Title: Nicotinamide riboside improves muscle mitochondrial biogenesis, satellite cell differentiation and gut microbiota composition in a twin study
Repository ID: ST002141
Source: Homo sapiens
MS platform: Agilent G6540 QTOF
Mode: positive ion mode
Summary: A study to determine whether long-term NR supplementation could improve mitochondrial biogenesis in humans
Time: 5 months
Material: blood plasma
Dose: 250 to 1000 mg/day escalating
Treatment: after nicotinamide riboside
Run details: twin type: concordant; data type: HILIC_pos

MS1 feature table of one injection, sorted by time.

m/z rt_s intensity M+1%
325.271 288 4.9e2 -
359.122 288 4.4e2 -
1180.766 288 4.2e2 -
237.230 288 3.8e2 -
570.451 289 1.1e3 -
385.292 289 4.8e2 -
450.316 289 4.7e2 -
587.543 289 4.5e2 -
628.498 289 4.1e2 -
1417.706 289 3.9e2 -
1003.778 289 3.7e2 -
1168.735 290 6.2e2 -
251.181 290 5.1e2 -
1016.796 290 4.8e2 -
259.151 290 4.8e2 -
1304.702 290 3.9e2 -
173.079 290 1.9e3 -
217.104 290 1.4e3 -
138.055 290 1.2e3 -
239.148 290 8.5e2 -
540.887 290 8.3e2 -
377.322 290 5.7e2 -
1424.723 290 5.4e2 -
1288.744 290 5.0e2 -
1440.695 290 4.9e2 -
1304.718 290 4.8e2 -
122.053 290 4.7e2 -
1220.753 290 4.3e2 -
103.955 291 2.0e3 -
132.102 291 1.4e3 -
608.874 291 1.3e3 -
413.262 291 9.6e2 -
828.806 291 9.4e2 -
1100.756 291 7.0e2 -
1032.764 291 6.7e2 -
559.512 291 5.7e2 36
1372.703 291 4.8e2 -
1084.784 291 4.8e2 -
744.849 291 4.7e2 -
1152.765 291 4.3e2 -
557.443 291 4.0e2 -
966.775 291 3.7e2 -
288.290 291 1.2e3 -
413.266 291 1.1e3 -
896.791 291 1.0e3 -
948.810 291 6.2e2 -
559.517 291 5.6e2 -
880.819 291 5.5e2 -
215.126 291 4.8e2 -
570.456 292 1.6e3 -
230.156 292 9.7e2 -
1236.725 292 6.0e2 41
126.104 292 5.4e2 -
241.153 293 1.3e3 -
873.895 293 7.1e2 -
685.432 293 6.1e2 -
312.324 293 3.9e2 -
1009.866 293 3.9e2 -
225.132 293 3.9e2 -
526.431 293 1.8e3 -
329.996 293 1.6e3 -
194.022 293 1.6e3 -
533.957 293 1.2e3 -
133.032 293 1.1e3 -
465.970 293 8.0e2 -
152.055 293 8.0e2 -
397.984 293 7.2e2 -
284.296 293 6.1e2 -
669.929 293 4.6e2 -
377.323 294 7.5e2 -
658.507 294 7.2e2 -
431.914 294 4.3e2 -
497.423 294 4.3e2 -
144.102 294 1.8e3 -
363.309 294 5.3e2 -
760.818 295 1.0e3 -
556.858 295 9.5e2 -
406.328 295 8.4e2 -
391.338 295 5.2e2 -
322.287 295 5.0e2 -
414.270 295 4.1e2 -
409.369 296 5.3e2 -
469.391 296 5.0e2 -
923.010 296 4.3e2 -
692.832 296 9.1e2 -
964.785 296 7.7e2 -
239.151 296 6.7e2 -
558.854 296 3.9e2 -
352.897 297 1.1e3 -
624.845 297 8.8e2 -
284.293 297 8.6e2 -
395.356 297 7.3e2 -
707.487 297 5.9e2 -
422.881 297 5.2e2 -
626.843 297 5.2e2 -
644.492 297 5.1e2 -
694.831 297 5.0e2 -
170.128 297 4.1e2 -
216.922 297 2.1e3 -
488.870 297 1.0e3 -
